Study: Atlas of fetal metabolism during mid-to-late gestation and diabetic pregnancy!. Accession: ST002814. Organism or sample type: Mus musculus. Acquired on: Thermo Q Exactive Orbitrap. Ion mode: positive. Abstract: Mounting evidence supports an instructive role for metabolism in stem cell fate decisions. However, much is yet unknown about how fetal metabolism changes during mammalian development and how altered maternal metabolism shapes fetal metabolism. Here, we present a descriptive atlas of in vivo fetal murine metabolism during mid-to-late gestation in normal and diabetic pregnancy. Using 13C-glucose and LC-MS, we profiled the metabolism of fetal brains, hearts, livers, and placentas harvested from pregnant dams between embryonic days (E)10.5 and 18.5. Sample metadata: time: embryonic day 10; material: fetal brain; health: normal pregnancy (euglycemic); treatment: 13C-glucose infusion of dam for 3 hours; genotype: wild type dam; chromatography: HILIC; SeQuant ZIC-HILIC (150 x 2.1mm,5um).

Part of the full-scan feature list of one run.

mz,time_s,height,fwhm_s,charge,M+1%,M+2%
178.903,1083,2.6e4,40,-,-,-
180.904,1083,2.1e4,40,-,-,-
284.867,1083,1.9e4,36,-,-,-
242.910,1083,1.8e4,32,-,-,-
136.946,1083,1.7e4,40,-,-,-
158.922,1083,1.6e4,47,-,-,-
378.873,1083,1.0e4,116,-,-,-
356.889,1083,9.5e3,40,-,-,-
289.933,1083,9.4e3,54,-,-,-
220.896,1083,6.3e3,25,-,-,-
356.015,1083,4.8e3,15,-,-,-
152.924,1083,4.7e3,15,-,-,-
202.886,1083,4.6e3,22,-,-,-
344.883,1083,4.2e3,15,-,-,-
312.899,1087,8.9e3,40,-,-,-
434.867,1087,6.0e3,58,-,-,-
290.918,1087,5.6e3,33,-,-,-
242.878,1087,5.6e3,25,-,-,-
201.123,1087,4.4e3,310,-,-,-
288.195,1087,3.7e3,44,-,-,-
438.838,1091,9.4e3,91,-,-,-
175.119,1091,7.8e3,177,-,-,-
390.876,1091,6.6e3,102,-,-,-
484.894,1091,6.4e3,73,-,-,-
440.836,1091,4.2e3,14,-,-,-
367.911,1091,4.2e3,26,-,-,-
212.081,1094,1.5e4,80,-,-,-
296.917,1094,1.2e4,62,-,-,-
186.912,1094,7.9e3,76,-,-,-
250.933,1094,7.6e3,102,-,-,-
318.900,1094,6.5e3,54,-,-,-
274.910,1094,6.2e3,29,-,-,-
358.918,1094,4.8e3,18,-,-,-
212.121,1094,4.7e3,29,-,-,-
380.900,1094,4.0e3,25,-,-,-
200.164,1094,3.4e3,22,-,-,-
168.946,1098,8.3e4,80,-,-,-
234.917,1098,2.3e4,54,-,-,-
306.928,1098,6.3e3,274,-,-,-
226.904,1098,4.8e3,43,-,-,-
284.920,1098,4.4e3,73,-,-,-
524.856,1098,4.3e3,54,-,-,-
286.201,1098,4.0e3,65,-,-,-
248.170,1098,3.8e3,73,-,-,-
447.346,1098,3.8e3,87,-,-,-
187.096,1098,3.7e3,36,-,-,-
226.936,1102,2.0e4,87,-,-,-
228.950,1102,1.2e4,267,-,-,-
180.964,1102,9.1e3,91,-,-,-
262.938,1102,8.9e3,278,-,-,-
274.936,1102,8.5e3,62,-,-,-
184.961,1102,8.4e3,281,-,-,-
292.907,1102,8.2e3,69,-,-,-
328.909,1102,5.4e3,76,-,-,-
226.097,1102,3.6e3,47,-,-,-
123.117,1102,3.5e3,29,-,-,-
212.174,1105,4.4e4,36,-,-,-
140.971,1105,3.3e4,281,-,-,-
268.893,1105,1.8e4,98,-,-,-
406.887,1105,1.0e4,187,-,-,-
223.050,1105,3.7e3,36,-,-,-
186.944,1109,4.4e4,229,1,12,15
212.127,1109,3.2e4,29,-,-,-
362.897,1109,1.1e4,229,-,-,-
264.933,1109,3.6e3,47,-,-,-
232.118,1109,3.6e3,25,-,-,-
147.168,1109,3.4e3,43,-,-,-
202.921,1113,5.7e4,284,-,-,-
164.930,1113,2.7e4,127,-,-,-
422.863,1113,1.1e4,180,-,-,-
223.954,1113,7.7e3,270,-,-,-
238.898,1113,4.8e3,62,-,-,-
171.173,1113,4.7e3,36,-,-,-
189.123,1113,3.9e3,87,-,-,-
147.076,1113,3.6e3,58,-,-,-
204.922,1113,3.2e3,29,-,-,-
166.097,1113,3.2e3,33,-,-,-
142.948,1116,4.1e4,233,-,-,-
120.972,1116,3.5e4,291,1,12,12
203.955,1116,3.4e4,288,-,-,-
218.948,1116,2.2e4,281,-,-,-
340.915,1116,1.8e4,284,-,-,-
162.070,1116,1.1e4,310,-,-,-
340.040,1116,5.4e3,98,-,-,-
458.885,1116,4.8e3,144,-,-,-
215.076,1116,4.7e3,87,-,-,-
222.921,1116,4.6e3,84,-,-,-
183.102,1116,4.5e3,240,-,-,-
188.092,1116,4.5e3,226,-,-,-
280.911,1116,4.1e3,36,-,-,-
140.959,1116,3.4e3,54,-,-,-
196.118,1116,3.3e3,44,-,-,-
84.045,1116,3.3e3,40,-,-,-
151.086,1116,3.1e3,29,-,-,-
212.178,1120,4.6e4,18,-,-,-
169.086,1120,3.9e3,62,-,-,-
216.159,1120,3.5e3,76,-,-,-
165.113,1120,3.1e3,40,-,-,-
212.069,1124,5.0e3,29,-,-,-
159.996,1124,4.4e3,123,-,-,-
112.051,1124,3.4e3,36,-,-,-
212.174,1131,3.8e4,14,-,-,-
177.054,1131,4.5e3,247,-,-,-
161.050,1131,4.1e3,43,-,-,-
112.076,1131,3.8e3,33,-,-,-
92.071,1131,3.3e3,18,-,-,-
212.011,1134,3.5e4,18,-,-,-
278.927,1134,5.8e3,256,-,-,-
84.081,1134,3.8e3,51,-,-,-
354.035,1134,3.5e3,54,-,-,-
195.974,1138,5.0e3,119,-,-,-
212.108,1142,1.2e4,54,-,-,-
220.925,1142,8.0e3,243,-,-,-
187.096,1142,4.8e3,216,-,-,-
165.070,1142,3.9e3,80,-,-,-
384.904,1145,6.9e3,271,-,-,-
200.951,1145,4.9e3,126,-,-,-
536.862,1145,4.7e3,105,-,-,-
214.939,1145,4.0e3,73,-,-,-
226.097,1145,3.3e3,40,-,-,-
143.039,1149,1.4e5,314,1,5,-
222.946,1149,8.4e3,278,-,-,-
198.961,1149,6.4e3,274,-,-,-
400.881,1149,4.7e3,281,-,-,-
258.928,1149,4.0e3,151,-,-,-
330.201,1149,4.0e3,25,-,-,-
219.982,1153,3.7e4,285,-,-,-
296.925,1153,2.6e4,284,-,-,-
196.967,1153,1.3e4,281,-,-,-
274.959,1153,7.6e3,280,-,-,-
201.973,1153,6.4e3,270,-,-,-
259.962,1153,5.8e3,260,-,-,-
177.993,1153,5.6e3,267,-,-,-
260.911,1153,5.1e3,215,-,-,-
242.999,1153,4.3e3,73,-,-,-
260.943,1153,3.6e3,33,-,-,-
178.956,1153,3.5e3,72,-,-,-
281.970,1153,3.3e3,32,-,-,-
275.956,1156,4.6e3,249,-,-,-
118.100,1164,6.0e3,87,-,-,-
288.195,1167,3.5e3,18,-,-,-
432.886,1171,4.5e3,242,-,-,-
116.107,1171,4.0e3,111,-,-,-
138.066,1171,3.3e3,36,-,-,-
203.006,1174,1.0e4,270,-,-,-
239.932,1174,6.9e3,274,-,-,-
321.912,1174,5.9e3,218,-,-,-
161.050,1178,4.6e3,47,-,-,-
150.026,1178,4.2e3,82,-,-,-
415.914,1178,4.0e3,29,-,-,-
268.103,1178,3.9e3,33,-,-,-
298.959,1178,3.6e3,25,-,-,-
172.169,1178,3.6e3,115,-,-,-
148.097,1182,6.1e3,321,-,-,-
123.007,1182,4.7e3,270,-,-,-
239.149,1182,3.4e3,36,-,-,-
359.921,1185,8.0e3,277,-,-,-
240.918,1185,4.2e3,32,-,-,-
367.910,1185,3.9e3,22,-,-,-
308.999,1185,3.4e3,33,-,-,-
163.033,1189,1.1e4,295,-,-,-
538.838,1189,6.0e3,273,-,-,-
419.892,1189,4.8e3,125,-,-,-
151.086,1189,3.6e3,85,-,-,-
91.054,1189,3.3e3,18,-,-,-
212.174,1192,3.8e4,18,-,-,-
212.010,1192,2.9e4,18,-,-,-
212.072,1192,8.5e3,32,-,-,-
454.868,1192,4.9e3,165,-,-,-
212.047,1192,4.8e3,36,-,-,-
308.090,1192,4.8e3,274,-,-,-
253.966,1192,4.7e3,213,-,-,-
134.081,1192,4.5e3,310,-,-,-
375.902,1192,3.7e3,65,-,-,-
338.894,1192,3.7e3,72,-,-,-
84.081,1192,3.4e3,36,-,-,-
103.087,1192,3.3e3,18,-,-,-
120.024,1196,1.6e4,310,-,-,-
226.097,1196,3.8e3,67,-,-,-
87.045,1196,3.6e3,82,-,-,-
235.977,1200,5.2e3,263,-,-,-
184.133,1200,4.6e3,166,-,-,-
212.121,1200,4.3e3,29,-,-,-
84.045,1200,4.0e3,72,-,-,-
217.950,1203,1.1e4,274,-,-,-
360.901,1203,5.2e3,231,-,-,-
101.060,1203,3.4e3,25,-,-,-
274.993,1207,3.1e4,283,-,-,-
297.959,1207,2.9e4,300,-,-,-
275.977,1207,5.5e3,256,-,-,-
286.201,1207,3.6e3,35,-,-,-
259.148,1207,3.6e3,54,-,-,-
300.201,1207,3.5e3,25,-,-,-
195.983,1210,3.8e4,284,-,-,-
240.048,1210,6.8e3,274,-,-,-
312.999,1210,3.8e3,35,-,-,-
303.902,1210,3.7e3,32,-,-,-
204.160,1210,3.5e3,42,-,-,-
100.040,1210,3.5e3,35,-,-,-
102.013,1214,7.4e3,306,-,-,-
280.983,1214,5.6e3,249,-,-,-
174.149,1214,4.3e3,173,-,-,-
332.053,1217,3.6e3,42,-,-,-
104.043,1217,3.4e3,57,-,-,-
212.011,1224,3.9e4,14,-,-,-
214.939,1224,3.7e3,92,-,-,-
176.961,1224,3.4e3,24,-,-,-
198.016,1231,5.0e3,216,-,-,-
428.274,1231,4.5e3,221,-,-,-
206.102,1231,3.9e3,126,-,-,-
80.025,1231,3.6e3,57,-,-,-
99.056,1235,3.4e3,21,-,-,-
212.174,1238,3.5e4,14,-,-,-
300.922,1238,1.3e4,284,-,-,-
171.054,1238,4.1e3,198,-,-,-
215.076,1238,3.9e3,46,-,-,-
415.915,1238,3.7e3,24,-,-,-
118.091,1238,3.5e3,63,-,-,-
212.014,1242,4.7e4,35,-,-,-
212.063,1242,4.2e4,18,-,-,-
212.131,1242,3.1e4,21,-,-,-
76.040,1242,2.3e4,340,-,-,-
145.019,1242,2.0e4,317,-,-,-
212.111,1242,8.9e3,156,-,-,-
337.940,1242,7.2e3,256,-,-,-
118.073,1242,5.4e3,85,-,-,-
147.076,1242,4.2e3,131,-,-,-
259.148,1242,4.1e3,35,-,-,-
174.947,1242,3.8e3,14,-,-,-
88.058,1242,3.4e3,25,-,-,-
180.003,1245,9.3e3,256,-,-,-
271.143,1245,8.0e3,53,-,-,-
138.070,1245,5.2e3,260,-,-,-
164.128,1245,3.7e3,32,-,-,-
89.108,1249,4.9e4,242,-,-,-
72.081,1249,1.4e4,231,-,-,-
133.097,1249,8.2e3,252,-,-,-
352.920,1249,4.0e3,42,-,-,-
197.017,1253,9.2e4,290,-,-,-
198.001,1253,3.6e4,301,-,-,-
212.136,1253,1.3e4,142,-,-,-
257.967,1253,8.0e3,277,-,-,-
223.980,1253,6.1e3,267,-,-,-
175.990,1253,4.6e3,241,-,-,-
254.063,1253,4.4e3,137,-,-,-
185.153,1253,4.3e3,39,-,-,-
232.118,1253,3.2e3,46,-,-,-
164.067,1256,9.7e4,316,1,5,-
251.978,1256,2.5e4,283,-,-,-
274.943,1256,1.8e4,287,-,-,-
212.138,1256,1.3e4,67,-,-,-
217.007,1256,5.4e3,216,-,-,-
171.993,1256,5.4e3,32,-,-,-
375.902,1256,4.3e3,42,-,-,-
183.098,1256,4.0e3,25,-,-,-
299.956,1256,3.9e3,221,-,-,-
242.999,1256,3.6e3,78,-,-,-
87.045,1256,3.6e3,32,-,-,-
354.035,1256,3.6e3,103,-,-,-
212.175,1260,4.1e4,32,1,8,-
180.044,1260,2.7e4,308,-,-,-
178.968,1260,1.5e4,270,-,-,-
316.991,1260,4.5e3,74,-,-,-
405.199,1260,4.5e3,211,-,-,-
220.177,1260,4.5e3,186,-,-,-
143.070,1260,4.3e3,249,-,-,-
187.945,1260,4.2e3,42,-,-,-
336.952,1260,4.0e3,39,-,-,-
212.128,1263,4.9e4,88,-,-,-
118.100,1263,5.5e3,85,-,-,-
216.048,1267,1.2e4,262,-,-,-
375.924,1267,8.1e3,230,-,-,-
118.121,1267,5.9e3,216,-,-,-
313.954,1267,4.6e3,249,-,-,-
458.885,1267,4.2e3,25,-,-,-
240.918,1267,3.8e3,78,-,-,-
157.028,1270,1.1e4,284,-,-,-
124.041,1270,8.5e3,299,-,-,-
180.086,1270,6.3e3,299,-,-,-
331.943,1270,5.4e3,241,-,-,-
142.052,1270,4.6e3,256,-,-,-
447.346,1270,3.8e3,99,-,-,-
313.933,1270,3.4e3,39,-,-,-
189.123,1270,3.4e3,29,-,-,-
188.175,1274,2.3e4,106,-,-,-
218.984,1274,1.1e4,270,-,-,-
419.892,1274,4.0e3,43,-,-,-
200.951,1274,3.9e3,49,-,-,-
84.045,1277,4.6e3,112,-,-,-
167.147,1277,4.3e3,226,-,-,-
312.999,1281,3.9e3,21,-,-,-
169.086,1281,3.9e3,53,-,-,-
212.131,1288,2.9e4,28,-,-,-
155.990,1288,8.0e3,263,-,-,-
245.019,1288,6.8e3,267,-,-,-
137.980,1288,4.0e3,53,-,-,-
379.898,1288,3.7e3,77,-,-,-
212.060,1291,5.0e4,42,-,-,-
419.914,1291,9.4e3,233,-,-,-
212.072,1291,8.7e3,146,-,-,-
260.943,1291,5.3e3,183,-,-,-
171.088,1291,5.1e3,88,-,-,-
206.102,1291,3.6e3,32,-,-,-
150.026,1291,3.5e3,36,-,-,-
269.004,1295,1.6e4,225,-,-,-
212.077,1295,9.5e3,278,-,-,-
174.160,1295,6.7e3,105,-,-,-
284.987,1295,4.8e3,172,-,-,-
101.060,1295,3.9e3,81,-,-,-
199.996,1298,1.8e4,277,-,-,-
199.980,1298,1.2e4,262,-,-,-
263.960,1298,6.5e3,234,-,-,-
82.014,1302,4.4e3,230,-,-,-
308.999,1302,4.0e3,148,-,-,-
273.959,1306,6.2e4,287,-,-,-
250.994,1306,4.8e4,269,-,-,-
294.025,1306,8.2e3,276,-,-,-
403.937,1306,8.2e3,237,-,-,-
437.897,1306,6.1e3,263,-,-,-
199.014,1306,4.6e3,256,-,-,-
185.154,1306,3.7e3,49,-,-,-
176.961,1306,3.7e3,35,-,-,-
370.233,1306,3.6e3,31,-,-,-
258.928,1306,3.5e3,63,-,-,-
156.003,1309,1.5e4,252,-,-,-
453.902,1309,1.0e4,229,-,-,-
125.038,1309,9.9e3,295,-,-,-
282.925,1309,7.2e3,256,-,-,-
200.201,1309,4.0e3,127,-,-,-
252.990,1309,3.8e3,42,-,-,-
275.941,1309,3.3e3,35,-,-,-
159.102,1309,3.3e3,35,-,-,-
212.013,1312,5.3e4,66,1,7,-
233.967,1312,2.0e4,275,-,-,-
163.029,1312,2.0e4,313,-,-,-
247.983,1312,1.5e4,252,-,-,-
277.957,1312,1.4e4,275,-,-,-
118.053,1312,5.7e3,80,-,-,-
415.915,1312,4.6e3,102,-,-,-
171.053,1312,4.1e3,63,-,-,-
119.040,1316,1.3e5,306,-,-,-
174.001,1316,3.3e4,270,-,-,-
104.099,1316,3.8e3,56,-,-,-
216.123,1316,3.3e3,53,-,-,-
139.018,1320,1.4e5,309,-,-,-
140.997,1320,1.7e4,259,-,-,-
212.074,1320,9.4e3,25,-,-,-
219.971,1320,9.1e3,249,-,-,-
251.993,1320,5.7e3,249,-,-,-
260.997,1323,1.1e4,249,-,-,-
165.067,1323,1.1e4,295,-,-,-
281.970,1323,5.6e3,169,-,-,-
179.027,1323,5.2e3,260,-,-,-
297.948,1323,4.9e3,180,-,-,-
125.019,1323,4.1e3,105,-,-,-
100.040,1323,4.0e3,24,-,-,-
188.092,1323,3.9e3,56,-,-,-
319.929,1323,3.9e3,149,-,-,-
336.952,1323,3.9e3,28,-,-,-
471.882,1323,3.6e3,28,-,-,-
118.082,1323,3.1e3,31,-,-,-
95.040,1327,1.4e4,241,-,-,-
139.029,1327,1.3e4,233,-,-,-
162.045,1327,1.0e4,291,-,-,-
304.986,1327,5.6e3,223,-,-,-
277.969,1327,4.8e3,91,-,-,-
224.075,1327,4.7e3,91,-,-,-
220.177,1327,4.2e3,73,-,-,-
300.201,1327,4.0e3,66,-,-,-
215.076,1327,3.4e3,42,-,-,-
166.064,1330,1.4e4,313,-,-,-
174.013,1330,9.4e3,234,-,-,-
191.027,1330,5.2e3,140,-,-,-
161.050,1330,3.9e3,35,-,-,-
288.195,1330,3.8e3,95,-,-,-
419.891,1330,3.5e3,21,-,-,-
121.019,1333,2.5e4,256,-,-,-
215.973,1333,1.6e4,277,-,-,-
325.960,1333,6.8e3,249,-,-,-
166.046,1337,6.0e4,288,-,-,-
159.007,1337,7.7e3,223,-,-,-
164.024,1337,5.7e3,183,-,-,-
335.906,1337,5.6e3,267,-,-,-
87.045,1337,3.9e3,49,-,-,-
183.027,1337,3.9e3,45,-,-,-
117.091,1337,3.7e3,28,-,-,-
215.157,1337,3.6e3,17,-,-,-
445.054,1337,3.6e3,35,-,-,-
173.017,1340,3.6e4,270,-,-,-
118.006,1340,7.5e3,270,-,-,-
180.062,1340,6.6e3,252,-,-,-
118.073,1340,4.5e3,38,-,-,-
96.024,1340,4.1e3,151,-,-,-
348.978,1340,3.7e3,24,-,-,-
203.993,1344,8.1e3,256,-,-,-
212.118,1344,7.7e3,42,-,-,-
200.932,1344,6.5e3,154,-,-,-
162.998,1344,4.9e3,205,-,-,-
172.169,1344,3.6e3,35,-,-,-
206.139,1344,3.5e3,35,-,-,-
